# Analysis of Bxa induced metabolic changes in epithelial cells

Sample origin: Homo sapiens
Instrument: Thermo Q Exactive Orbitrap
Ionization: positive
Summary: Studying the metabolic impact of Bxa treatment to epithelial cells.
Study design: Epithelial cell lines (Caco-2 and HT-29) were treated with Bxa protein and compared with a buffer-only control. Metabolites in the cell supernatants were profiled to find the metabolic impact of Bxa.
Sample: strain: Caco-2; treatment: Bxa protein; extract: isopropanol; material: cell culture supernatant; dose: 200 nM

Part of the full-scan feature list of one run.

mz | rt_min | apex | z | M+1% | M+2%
670.208 | 2.59 | 4.0e4 | - | - | -
130.050 | 2.59 | 3.2e4 | - | - | -
335.128 | 2.59 | 3.0e4 | - | - | -
452.185 | 2.59 | 2.9e4 | - | - | -
352.105 | 2.59 | 2.7e4 | - | - | -
321.091 | 2.59 | 2.7e4 | 1 | 25 | -
173.454 | 2.59 | 2.7e4 | - | - | -
160.050 | 2.59 | 2.5e4 | - | - | -
434.211 | 2.59 | 2.1e4 | - | - | -
334.730 | 2.59 | 1.7e4 | - | - | -
369.067 | 2.60 | 7.4e4 | 1 | 19 | -
348.102 | 2.60 | 3.9e4 | - | - | -
160.049 | 2.60 | 4.6e4 | - | - | -
160.035 | 2.60 | 2.3e4 | - | - | -
144.048 | 2.60 | 1.9e4 | - | - | -
333.091 | 2.61 | 1.7e5 | 1 | 19 | -
193.143 | 2.61 | 4.0e4 | - | - | -
196.170 | 2.61 | 1.5e5 | - | - | -
91.055 | 2.61 | 3.4e4 | - | - | -
178.075 | 2.61 | 2.6e4 | - | - | -
335.096 | 2.62 | 1.3e5 | - | - | -
176.075 | 2.62 | 4.2e4 | - | - | -
176.066 | 2.65 | 3.6e4 | - | - | -
160.051 | 2.65 | 1.9e4 | - | - | -
440.359 | 2.65 | 1.8e4 | - | - | -
306.099 | 2.66 | 4.0e4 | - | - | -
176.075 | 2.66 | 3.2e4 | - | - | -
382.171 | 2.66 | 2.6e4 | - | - | -
335.136 | 2.66 | 2.1e4 | - | - | -
354.120 | 2.66 | 2.1e4 | - | - | -
196.170 | 2.66 | 1.6e5 | - | - | -
179.040 | 2.68 | 1.7e5 | - | - | -
177.043 | 2.70 | 1.9e5 | - | - | -
220.111 | 2.70 | 2.8e4 | - | - | -
176.066 | 2.71 | 1.9e4 | - | - | -
220.112 | 2.72 | 3.8e4 | - | - | -
548.504 | 2.72 | 3.3e4 | - | - | -
576.199 | 2.72 | 2.3e4 | 1 | 30 | -
202.086 | 2.72 | 2.6e4 | - | - | -
259.189 | 2.74 | 6.8e4 | - | - | -
127.050 | 2.74 | 6.4e4 | - | - | -
160.039 | 2.74 | 3.8e4 | - | - | -
335.095 | 2.74 | 5.2e4 | - | - | -
200.092 | 2.74 | 3.2e4 | - | - | -
335.097 | 2.75 | 2.9e4 | - | - | -
484.191 | 2.78 | 2.4e4 | - | - | -
242.100 | 2.79 | 1.8e5 | - | - | -
127.050 | 2.79 | 9.0e4 | - | - | -
90.055 | 2.79 | 5.8e4 | - | - | -
184.097 | 2.80 | 8.4e4 | - | - | -
220.111 | 2.80 | 6.8e4 | - | - | -
246.114 | 2.80 | 6.6e4 | - | - | -
363.194 | 2.81 | 4.0e4 | 1 | 27 | -
177.043 | 2.83 | 1.7e5 | - | - | -
179.041 | 2.83 | 1.6e5 | - | - | -
184.097 | 2.83 | 1.2e5 | 1 | 9 | -
317.139 | 2.83 | 1.2e5 | - | - | -
319.139 | 2.83 | 6.4e4 | - | - | -
324.092 | 2.83 | 5.6e4 | - | - | -
469.197 | 2.83 | 2.5e4 | - | - | -
245.118 | 2.83 | 1.8e4 | - | - | -
90.055 | 2.83 | 9.1e4 | - | - | -
446.219 | 2.83 | 2.7e4 | - | - | -
461.211 | 2.83 | 2.3e4 | 1 | 27 | -
340.118 | 2.83 | 2.2e4 | - | - | -
447.215 | 2.84 | 1.0e5 | 1 | 22 | -
237.170 | 2.84 | 2.3e4 | - | - | -
192.052 | 2.86 | 8.2e4 | - | - | -
220.126 | 2.87 | 4.9e4 | - | - | -
221.115 | 2.87 | 4.3e4 | - | - | -
220.124 | 2.88 | 1.1e5 | - | - | -
192.052 | 2.90 | 9.7e4 | - | - | -
192.052 | 2.95 | 8.8e4 | - | - | -
179.128 | 2.95 | 4.1e4 | - | - | -
196.170 | 2.96 | 1.9e5 | - | - | -
192.052 | 2.98 | 9.4e4 | - | - | -
512.416 | 3.02 | 8.8e4 | - | - | -
113.034 | 3.02 | 4.8e4 | - | - | -
513.420 | 3.04 | 2.6e4 | - | - | -
152.118 | 3.04 | 2.3e4 | - | - | -
238.107 | 3.05 | 2.0e4 | - | - | -
203.081 | 3.05 | 1.2e5 | - | - | -
616.177 | 3.05 | 2.0e4 | 1 | 40 | -
192.052 | 3.06 | 7.7e4 | - | - | -
669.180 | 3.06 | 1.7e4 | 1 | 47 | -
473.554 | 3.07 | 1.8e4 | - | - | -
419.552 | 3.08 | 2.9e4 | - | - | -
484.385 | 3.10 | 2.5e4 | - | - | -
195.088 | 3.11 | 2.1e4 | - | - | -
123.080 | 3.11 | 1.8e4 | - | - | -
203.081 | 3.13 | 1.1e5 | - | - | -
100.076 | 3.13 | 5.8e4 | - | - | -
235.133 | 3.13 | 1.9e4 | - | - | -
417.555 | 3.14 | 1.9e4 | - | - | -
223.154 | 3.14 | 6.4e4 | - | - | -
266.104 | 3.15 | 9.3e4 | - | - | -
146.081 | 3.17 | 1.8e5 | - | - | -
128.071 | 3.17 | 4.8e4 | - | - | -
174.128 | 3.17 | 2.1e4 | - | - | -
392.052 | 3.17 | 1.9e4 | - | - | -
265.108 | 3.18 | 2.4e4 | - | - | -
548.504 | 3.18 | 3.7e4 | - | - | -
203.081 | 3.20 | 1.1e5 | - | - | -
420.551 | 3.21 | 1.8e4 | - | - | -
192.052 | 3.23 | 9.1e4 | - | - | -
81.045 | 3.24 | 2.0e4 | - | - | -
223.988 | 3.24 | 1.9e4 | - | - | -
192.052 | 3.27 | 9.6e4 | - | - | -
250.988 | 3.27 | 1.5e5 | - | - | -
160.076 | 3.28 | 8.3e4 | 1 | 11 | -
165.112 | 3.29 | 4.2e4 | - | - | -
124.087 | 3.31 | 1.1e5 | - | - | -
158.027 | 3.31 | 7.4e4 | - | - | -
115.095 | 3.33 | 1.6e5 | - | - | -
114.093 | 3.33 | 1.9e4 | - | - | -
124.039 | 3.34 | 5.0e4 | - | - | -
124.087 | 3.34 | 1.2e5 | - | - | -
192.052 | 3.34 | 1.0e5 | - | - | -
177.044 | 3.37 | 1.7e5 | - | - | -
159.051 | 3.37 | 9.6e4 | 1 | 5 | -
116.045 | 3.37 | 2.5e4 | - | - | -
176.078 | 3.38 | 3.5e4 | - | - | -
92.037 | 3.39 | 3.0e4 | - | - | -
203.081 | 3.39 | 1.1e5 | - | - | -
192.052 | 3.41 | 9.7e4 | - | - | -
211.071 | 3.43 | 9.2e4 | - | - | -
115.050 | 3.43 | 3.5e4 | - | - | -
307.136 | 3.45 | 4.1e4 | - | - | -
308.132 | 3.46 | 8.7e4 | 1 | 10 | -
456.126 | 3.46 | 1.0e5 | - | - | -
209.153 | 3.46 | 2.7e4 | - | - | -
247.093 | 3.48 | 5.0e4 | - | - | -
394.353 | 3.48 | 3.0e4 | - | - | -
400.254 | 3.48 | 2.1e4 | - | - | -
149.931 | 3.48 | 3.9e4 | - | - | -
188.958 | 3.48 | 2.5e4 | - | - | -
192.052 | 3.49 | 9.8e4 | - | - | -
190.957 | 3.49 | 2.8e4 | - | - | -
158.081 | 3.49 | 2.0e4 | - | - | -
88.064 | 3.49 | 1.8e4 | - | - | -
366.549 | 3.50 | 2.5e4 | - | - | -
457.130 | 3.50 | 2.0e4 | - | - | -
314.088 | 3.52 | 7.8e4 | - | - | -
147.931 | 3.52 | 4.1e4 | - | - | -
313.092 | 3.52 | 4.0e4 | - | - | -
414.122 | 3.52 | 3.5e4 | - | - | -
413.125 | 3.52 | 3.1e4 | - | - | -
439.117 | 3.52 | 2.9e4 | 1 | 29 | -
310.148 | 3.52 | 2.7e4 | - | - | -
203.081 | 3.52 | 1.1e5 | - | - | -
211.189 | 3.54 | 1.6e5 | - | - | -
137.046 | 3.56 | 1.7e5 | - | - | -
210.114 | 3.58 | 3.2e4 | - | - | -
125.062 | 3.59 | 2.0e4 | - | - | -
193.088 | 3.60 | 2.8e4 | - | - | -
285.083 | 3.61 | 6.6e4 | - | - | -
80.049 | 3.62 | 4.3e4 | - | - | -
194.070 | 3.62 | 1.9e4 | - | - | -
208.099 | 3.64 | 4.1e4 | - | - | -
114.091 | 3.65 | 9.9e4 | - | - | -
124.052 | 3.65 | 8.1e4 | - | - | -
125.059 | 3.68 | 2.5e4 | - | - | -
194.070 | 3.69 | 2.1e4 | - | - | -
528.411 | 3.70 | 1.8e4 | - | - | -
192.052 | 3.74 | 9.5e4 | - | - | -
173.078 | 3.75 | 1.0e5 | - | - | -
687.216 | 3.75 | 4.0e4 | 1 | 40 | -
196.170 | 3.76 | 1.8e5 | - | - | -
133.086 | 3.76 | 2.8e4 | - | - | -
313.105 | 3.78 | 3.6e4 | 1 | 18 | -
295.119 | 3.78 | 2.7e4 | - | - | -
168.123 | 3.78 | 7.5e4 | 1 | 7 | -
209.138 | 3.78 | 6.1e4 | - | - | -
438.379 | 3.81 | 8.0e4 | - | - | -
296.115 | 3.82 | 9.0e4 | - | - | -
496.421 | 3.82 | 4.5e4 | - | - | -
424.364 | 3.82 | 4.5e4 | - | - | -
196.170 | 3.83 | 1.8e5 | - | - | -
89.060 | 3.83 | 6.3e4 | - | - | -
172.956 | 3.85 | 2.3e4 | - | - | -
184.986 | 3.85 | 2.2e4 | - | - | -
192.052 | 3.87 | 8.6e4 | - | - | -
439.383 | 3.88 | 2.2e4 | - | - | -
482.406 | 3.89 | 1.2e5 | - | - | -
121.040 | 3.89 | 8.7e4 | - | - | -
139.050 | 3.91 | 9.3e4 | - | - | -
515.170 | 3.92 | 1.0e5 | - | - | -
452.395 | 3.93 | 2.5e4 | - | - | -
267.180 | 3.94 | 1.9e4 | - | - | -
192.052 | 3.95 | 8.0e4 | - | - | -
540.448 | 3.95 | 4.5e4 | 1 | 36 | -
414.301 | 3.95 | 4.2e4 | - | - | -
516.173 | 3.95 | 2.7e4 | - | - | -
121.040 | 3.96 | 9.9e4 | 1 | 7 | -
603.067 | 3.96 | 4.3e4 | - | - | -
528.180 | 3.96 | 4.9e4 | 1 | 31 | -
432.311 | 3.97 | 6.0e4 | 1 | 31 | -
133.061 | 3.97 | 2.0e4 | - | - | -
469.393 | 3.97 | 1.8e4 | - | - | -
121.040 | 3.97 | 9.3e4 | - | - | -
